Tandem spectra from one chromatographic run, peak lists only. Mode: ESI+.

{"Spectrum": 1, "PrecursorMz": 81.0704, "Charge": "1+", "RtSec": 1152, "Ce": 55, "mass": [81.070, 79.055, 53.039, 66.047, 65.039, 53.003, 54.043, 55.055], "relInt": [10000, 6748, 1650, 288, 259, 220, 124, 121]}

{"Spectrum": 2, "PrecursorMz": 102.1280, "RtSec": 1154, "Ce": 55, "mass": [97.008, 102.128, 73.065, 78.998, 74.097, 74.061, 59.050, 60.987, 74.069, 58.066, 55.055, 60.082, 69.034, 57.071, 72.081, 56.050, 61.029, 53.003], "relInt": [10000, 4929, 4275, 1833, 1150, 984, 881, 837, 587, 563, 561, 475, 450, 419, 187, 123, 122, 109]}

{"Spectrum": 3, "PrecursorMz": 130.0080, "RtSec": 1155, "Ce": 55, "mass": [88.113, 97.008, 86.097, 71.930, 89.116, 107.950, 55.935], "relInt": [10000, 550, 299, 162, 160, 137, 117]}

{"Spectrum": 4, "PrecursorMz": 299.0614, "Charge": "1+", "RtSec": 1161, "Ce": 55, "mass": [91.058, 266.999, 268.997, 73.047, 267.998, 283.030, 285.028, 284.030, 299.062, 225.043, 92.057, 227.020, 227.041, 228.999, 93.055, 79.022, 74.047, 83.029, 216.946, 74.901], "relInt": [10000, 5571, 5444, 5293, 4778, 4563, 4023, 3611, 2615, 1660, 970, 775, 629, 506, 467, 443, 426, 421, 416, 331]}

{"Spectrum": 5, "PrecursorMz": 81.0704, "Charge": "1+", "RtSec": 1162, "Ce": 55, "mass": [81.070, 79.055, 53.039, 65.039, 66.047, 53.003, 55.055, 54.043, 51.024], "relInt": [10000, 6885, 1848, 321, 241, 220, 155, 152, 73]}

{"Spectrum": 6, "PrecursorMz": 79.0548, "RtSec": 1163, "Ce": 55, "mass": [79.055, 53.039, 63.998, 51.024, 77.039, 61.011, 72.938, 55.019, 62.019, 54.043, 50.016], "relInt": [10000, 3506, 1085, 399, 392, 316, 191, 141, 111, 108, 100]}

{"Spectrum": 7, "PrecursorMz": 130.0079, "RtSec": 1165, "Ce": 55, "mass": [88.113, 97.008, 86.097, 71.930, 55.935, 89.116], "relInt": [10000, 607, 291, 147, 126, 109]}

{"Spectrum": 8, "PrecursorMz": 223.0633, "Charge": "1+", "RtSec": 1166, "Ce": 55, "mass": [209.011, 91.058, 73.047, 93.070, 210.012, 169.035, 79.055, 214.987, 207.032, 171.013, 196.975, 122.138, 124.137, 55.935, 62.941], "relInt": [10000, 4836, 3589, 1595, 1121, 611, 569, 471, 445, 403, 345, 306, 297, 291, 274]}

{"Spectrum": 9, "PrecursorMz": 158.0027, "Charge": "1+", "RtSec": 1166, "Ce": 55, "mass": [97.008, 125.003, 78.998, 55.935, 106.992, 72.938, 90.948, 128.951, 95.050, 71.930, 60.987, 120.024, 107.951, 146.961, 53.039, 135.945, 125.961, 153.956], "relInt": [10000, 4175, 2622, 2086, 1892, 1013, 453, 438, 271, 244, 242, 238, 229, 219, 202, 166, 161, 142]}

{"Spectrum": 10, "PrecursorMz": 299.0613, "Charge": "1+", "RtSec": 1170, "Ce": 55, "mass": [91.058, 268.996, 283.029, 73.047, 266.998, 267.999, 284.030, 285.028, 299.062, 226.044, 93.055, 225.042, 227.041, 92.061, 231.000, 278.913, 141.821, 156.941, 61.011], "relInt": [10000, 4897, 4644, 4473, 4358, 4270, 3640, 3450, 2751, 837, 790, 772, 638, 577, 509, 480, 451, 443, 426]}

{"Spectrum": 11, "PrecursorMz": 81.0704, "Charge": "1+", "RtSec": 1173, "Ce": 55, "mass": [81.070, 79.055, 53.039, 65.039, 66.047, 53.003, 55.055, 54.043, 51.024], "relInt": [10000, 7310, 1713, 329, 269, 197, 149, 145, 93]}

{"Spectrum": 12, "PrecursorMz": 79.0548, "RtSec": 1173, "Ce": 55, "mass": [79.055, 53.039, 63.999, 77.039, 61.011, 51.024, 72.938, 55.019, 50.016, 62.019, 54.043], "relInt": [10000, 3259, 1035, 507, 309, 280, 170, 153, 120, 91, 78]}

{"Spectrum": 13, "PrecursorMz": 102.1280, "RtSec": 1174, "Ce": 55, "mass": [97.008, 102.128, 73.065, 78.998, 74.097, 74.061, 59.050, 60.987, 74.069, 69.034, 55.055, 58.066, 60.082, 57.071, 72.081, 83.086, 61.029, 53.003, 75.045, 56.050, 60.053], "relInt": [10000, 5195, 4041, 2148, 1107, 974, 895, 892, 598, 551, 545, 519, 497, 464, 239, 173, 155, 143, 109, 107, 107]}

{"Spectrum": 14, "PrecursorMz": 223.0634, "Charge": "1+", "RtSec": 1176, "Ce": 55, "mass": [209.011, 91.058, 73.048, 93.070, 210.011, 207.031, 169.034, 79.054, 61.011, 121.065, 89.932], "relInt": [10000, 6108, 3013, 1827, 1621, 1615, 1375, 410, 382, 360, 309]}

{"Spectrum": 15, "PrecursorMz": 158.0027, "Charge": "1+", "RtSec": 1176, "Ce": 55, "mass": [97.008, 125.003, 78.998, 55.935, 106.992, 72.938, 90.948, 128.951, 60.987, 120.024, 146.961, 71.930, 95.050, 107.951, 89.940, 53.039, 135.945, 125.961, 72.045], "relInt": [10000, 4612, 2598, 2178, 1989, 912, 464, 460, 319, 298, 294, 236, 234, 186, 182, 167, 166, 151, 138]}

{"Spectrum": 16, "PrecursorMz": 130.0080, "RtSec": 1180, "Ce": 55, "mass": [88.113, 97.008, 71.930, 86.097, 78.997, 89.116, 55.935], "relInt": [10000, 492, 235, 155, 142, 125, 112]}

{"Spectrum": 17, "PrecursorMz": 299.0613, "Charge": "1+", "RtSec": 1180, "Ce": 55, "mass": [91.058, 268.996, 267.999, 285.027, 73.047, 284.030, 266.998, 283.029, 299.062, 226.043, 225.044, 227.040, 93.055, 228.022, 92.057, 74.051, 229.801, 118.086, 229.021, 270.289, 75.044], "relInt": [10000, 8633, 6826, 5122, 4492, 4429, 3435, 3423, 2404, 1637, 1060, 999, 933, 723, 607, 605, 540, 512, 481, 444, 420]}

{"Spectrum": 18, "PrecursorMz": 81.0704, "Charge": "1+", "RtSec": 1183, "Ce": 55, "mass": [81.070, 79.055, 53.039, 65.039, 66.047, 53.003, 55.055, 54.043], "relInt": [10000, 6885, 1598, 340, 216, 211, 132, 118]}

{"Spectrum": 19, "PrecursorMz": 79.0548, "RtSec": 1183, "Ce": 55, "mass": [79.055, 53.039, 63.999, 77.039, 51.024, 61.011, 72.938, 50.016, 55.019, 54.043, 62.019, 60.987], "relInt": [10000, 3140, 1025, 461, 381, 297, 152, 143, 140, 112, 97, 68]}

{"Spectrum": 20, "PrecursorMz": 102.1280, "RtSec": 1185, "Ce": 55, "mass": [97.008, 102.128, 73.065, 78.998, 74.097, 74.061, 59.050, 60.987, 74.069, 55.055, 58.066, 69.034, 57.071, 60.082, 61.029, 72.082, 53.003, 83.086], "relInt": [10000, 5347, 4382, 2059, 1201, 1017, 927, 923, 686, 609, 497, 471, 410, 353, 228, 194, 140, 135]}

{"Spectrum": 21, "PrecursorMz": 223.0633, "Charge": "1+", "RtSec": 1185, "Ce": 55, "mass": [209.011, 91.058, 73.047, 93.070, 210.011, 169.035, 214.986, 207.031, 196.976, 79.055, 61.011, 89.019, 187.935, 151.024, 161.070], "relInt": [10000, 6089, 3853, 1698, 1622, 1345, 733, 651, 565, 510, 328, 327, 320, 309, 297]}

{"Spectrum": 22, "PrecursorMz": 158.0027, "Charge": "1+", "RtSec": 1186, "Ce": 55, "mass": [97.008, 125.003, 78.998, 55.935, 106.992, 72.938, 128.951, 90.948, 95.050, 120.024, 60.987, 107.951, 146.961, 89.940, 135.946, 125.961], "relInt": [10000, 4509, 3040, 1882, 1869, 936, 397, 343, 312, 260, 244, 244, 213, 192, 169, 163]}

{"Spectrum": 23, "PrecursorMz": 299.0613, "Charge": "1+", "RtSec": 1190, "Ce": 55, "mass": [91.058, 267.998, 268.995, 266.999, 285.028, 284.030, 283.029, 73.047, 299.061, 226.043, 93.054, 227.040, 74.047, 223.028, 92.057, 283.000, 225.044, 228.021, 75.044, 227.020, 222.175, 98.115], "relInt": [10000, 5483, 5122, 4021, 3506, 3447, 3308, 3284, 2095, 1429, 773, 755, 536, 536, 507, 474, 439, 423, 417, 414, 391, 375]}

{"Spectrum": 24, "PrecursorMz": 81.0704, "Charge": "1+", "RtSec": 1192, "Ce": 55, "mass": [81.070, 79.055, 53.039, 65.039, 66.047, 53.003, 55.055, 54.043], "relInt": [10000, 6826, 1613, 362, 297, 202, 177, 174]}

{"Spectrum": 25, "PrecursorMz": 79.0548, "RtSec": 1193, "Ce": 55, "mass": [79.055, 53.039, 63.998, 51.024, 77.039, 61.011, 55.019, 54.043, 50.016, 62.019, 72.938], "relInt": [10000, 3484, 1142, 461, 453, 292, 142, 122, 122, 81, 77]}

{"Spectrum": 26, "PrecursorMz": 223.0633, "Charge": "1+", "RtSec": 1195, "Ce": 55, "mass": [209.011, 91.058, 73.047, 93.070, 210.012, 214.986, 207.031, 79.055, 169.034, 61.011, 93.037, 58.066, 67.085, 191.002, 163.025, 203.170, 53.039, 81.061], "relInt": [10000, 4714, 2063, 1903, 1656, 1152, 662, 643, 531, 401, 340, 330, 316, 297, 286, 276, 265, 237]}

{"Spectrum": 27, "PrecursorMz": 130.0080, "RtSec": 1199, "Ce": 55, "mass": [88.113, 97.008, 86.097, 89.116, 71.930, 55.935], "relInt": [10000, 571, 338, 256, 157, 102]}

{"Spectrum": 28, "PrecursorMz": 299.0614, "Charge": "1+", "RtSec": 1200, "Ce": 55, "mass": [91.058, 283.029, 268.997, 266.999, 267.999, 299.061, 73.048, 285.030, 284.032, 225.043, 93.054, 92.057, 226.043, 227.040, 75.044, 223.028, 115.089, 80.945], "relInt": [10000, 5063, 4878, 4531, 4417, 4224, 3833, 3286, 3176, 1770, 1672, 620, 539, 493, 428, 424, 378, 361]}

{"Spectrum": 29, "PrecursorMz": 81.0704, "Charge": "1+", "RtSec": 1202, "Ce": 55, "mass": [81.070, 79.055, 53.039, 65.039, 53.003, 66.047, 55.055, 54.043], "relInt": [10000, 6748, 1532, 343, 288, 252, 115, 109]}

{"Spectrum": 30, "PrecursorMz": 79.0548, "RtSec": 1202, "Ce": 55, "mass": [79.055, 53.039, 63.999, 77.039, 51.024, 57.936, 74.938, 61.012, 55.019, 50.016, 54.043, 76.934], "relInt": [10000, 2825, 645, 387, 373, 262, 247, 233, 150, 105, 94, 60]}

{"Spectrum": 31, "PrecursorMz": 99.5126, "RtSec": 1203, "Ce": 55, "mass": [81.070, 79.055, 55.055, 82.074, 57.034, 53.039, 97.010, 57.936, 88.005, 80.058], "relInt": [10000, 2559, 1781, 932, 500, 411, 283, 220, 211, 113]}

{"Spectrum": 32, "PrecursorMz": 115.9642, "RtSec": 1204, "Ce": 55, "mass": [93.037, 74.938, 92.948, 75.027, 55.055, 57.936, 115.964, 59.050, 97.008, 88.076, 110.959, 75.926, 94.036, 69.071, 73.930, 70.066, 81.001, 96.995, 59.931, 74.061, 72.045, 62.990, 111.047], "relInt": [10000, 4985, 2842, 1830, 1517, 1101, 987, 822, 761, 508, 497, 344, 337, 328, 326, 275, 267, 254, 253, 252, 243, 195, 190]}

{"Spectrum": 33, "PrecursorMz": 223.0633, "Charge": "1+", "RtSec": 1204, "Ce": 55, "mass": [215.578, 112.278, 62.129, 122.251, 83.253, 58.637, 50.279, 56.364], "relInt": [10000, 9287, 8394, 8354, 7666, 7026, 6479, 5938]}

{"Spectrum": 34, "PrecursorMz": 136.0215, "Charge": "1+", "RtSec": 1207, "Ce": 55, "mass": [133.304, 132.065, 69.943], "relInt": [10000, 8140, 7979]}

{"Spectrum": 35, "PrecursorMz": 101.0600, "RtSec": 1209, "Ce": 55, "mass": [80.116, 60.242], "relInt": [10000, 9316]}

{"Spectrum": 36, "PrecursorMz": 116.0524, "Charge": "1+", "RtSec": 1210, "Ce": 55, "mass": [79.477, 85.577, 98.605, 58.875, 50.885, 61.203], "relInt": [10000, 9702, 9629, 9287, 9062, 8281]}

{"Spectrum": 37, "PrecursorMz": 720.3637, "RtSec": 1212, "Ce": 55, "mass": [458.576, 130.662, 266.169, 63.539, 199.984, 77.657, 102.430, 253.385, 64.384, 97.987, 348.434, 90.769, 78.571, 105.625, 53.151, 52.388], "relInt": [10000, 9702, 9507, 9224, 9102, 9092, 9023, 9019, 8813, 8496, 8462, 8394, 7705, 7661, 7471, 6685]}

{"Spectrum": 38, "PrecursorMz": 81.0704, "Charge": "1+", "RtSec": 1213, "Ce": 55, "mass": [50.286], "relInt": [10000]}

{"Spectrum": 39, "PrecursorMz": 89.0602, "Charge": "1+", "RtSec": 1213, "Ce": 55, "mass": [61.029, 81.812, 55.111], "relInt": [10000, 941, 881]}

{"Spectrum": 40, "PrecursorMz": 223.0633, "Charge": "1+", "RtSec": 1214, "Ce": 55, "mass": [151.293, 107.769, 111.389, 69.239, 75.037], "relInt": [10000, 9951, 9106, 8203, 7964]}

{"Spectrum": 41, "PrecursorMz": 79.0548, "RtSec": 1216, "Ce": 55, "mass": [79.055, 53.039, 77.039, 63.998, 51.024, 61.011, 55.019, 54.043, 50.016, 57.936, 74.938], "relInt": [10000, 3142, 477, 462, 296, 161, 146, 115, 95, 95, 67]}

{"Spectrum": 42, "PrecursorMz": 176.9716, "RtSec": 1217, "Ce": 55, "mass": [91.055, 55.935, 88.022, 170.226, 58.667, 58.708, 56.166, 50.744], "relInt": [10000, 2773, 2769, 2067, 1836, 1774, 1694, 1647]}

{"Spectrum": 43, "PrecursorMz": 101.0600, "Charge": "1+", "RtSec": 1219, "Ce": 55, "mass": [63.280, 86.194, 75.596], "relInt": [10000, 9321, 8853]}

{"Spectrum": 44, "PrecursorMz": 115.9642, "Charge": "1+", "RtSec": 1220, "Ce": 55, "mass": [93.037, 97.008, 55.055, 59.050, 75.027, 107.052, 88.076, 92.949, 57.936, 111.047, 110.959, 81.001, 59.931, 94.037, 69.071, 70.066, 73.930, 55.935, 111.024, 78.998, 74.097, 75.926, 115.964, 73.066, 89.061, 85.029, 72.045], "relInt": [10000, 3379, 1537, 878, 677, 548, 484, 476, 471, 420, 333, 328, 321, 294, 290, 238, 229, 216, 213, 186, 163, 148, 109, 106, 106, 103, 100]}

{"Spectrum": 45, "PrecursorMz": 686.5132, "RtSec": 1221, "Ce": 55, "mass": [407.065, 655.845, 152.018, 338.908, 373.262, 386.433], "relInt": [10000, 9897, 8906, 8496, 8130, 7275]}

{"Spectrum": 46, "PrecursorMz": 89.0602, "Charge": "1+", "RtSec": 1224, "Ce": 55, "mass": [74.647, 54.788], "relInt": [10000, 9072]}

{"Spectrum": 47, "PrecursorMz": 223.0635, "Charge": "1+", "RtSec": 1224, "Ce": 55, "mass": [188.772, 113.023, 65.972, 189.151, 75.925], "relInt": [10000, 9238, 9199, 8950, 8823]}

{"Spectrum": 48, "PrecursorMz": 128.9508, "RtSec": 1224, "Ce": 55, "mass": [100.595, 60.696, 70.638, 84.363], "relInt": [10000, 9912, 9702, 9604]}

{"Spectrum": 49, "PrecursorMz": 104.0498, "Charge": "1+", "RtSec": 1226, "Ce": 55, "mass": [86.439, 68.003, 78.817, 55.418, 50.270], "relInt": [10000, 9653, 9326, 9126, 8281]}

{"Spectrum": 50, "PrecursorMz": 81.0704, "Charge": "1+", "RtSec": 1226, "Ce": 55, "mass": [67.721, 79.054, 55.998, 53.082, 60.542], "relInt": [10000, 9277, 8223, 7925, 7793]}

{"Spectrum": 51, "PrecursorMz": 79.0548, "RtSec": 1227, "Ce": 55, "mass": [65.566, 55.507, 67.448, 50.852, 75.297, 56.085, 60.990, 75.045, 52.269, 68.224, 63.846, 71.756, 53.937, 69.911, 56.760, 61.410, 62.519, 50.489, 50.890, 57.120, 58.910, 53.066, 60.044, 52.950], "relInt": [10000, 8760, 8594, 8389, 8325, 8237, 8159, 8032, 7769, 7729, 7681, 7583, 7573, 7568, 7402, 7393, 7124, 7095, 7041, 6885, 6836, 6738, 6694, 6641]}

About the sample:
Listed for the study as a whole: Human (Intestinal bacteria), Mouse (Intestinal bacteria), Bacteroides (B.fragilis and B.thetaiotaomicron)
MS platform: Thermo Q-Exactive HF
Preparation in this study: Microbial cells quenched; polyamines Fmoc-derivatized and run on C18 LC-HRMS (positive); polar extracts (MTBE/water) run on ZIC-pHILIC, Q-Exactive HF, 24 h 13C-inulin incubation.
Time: 24 h
Material: culture medium supernatant
Method: Fmoc-derivatization-LC-HRMS
Treatment: 13C-labelled inulin tracer
Project: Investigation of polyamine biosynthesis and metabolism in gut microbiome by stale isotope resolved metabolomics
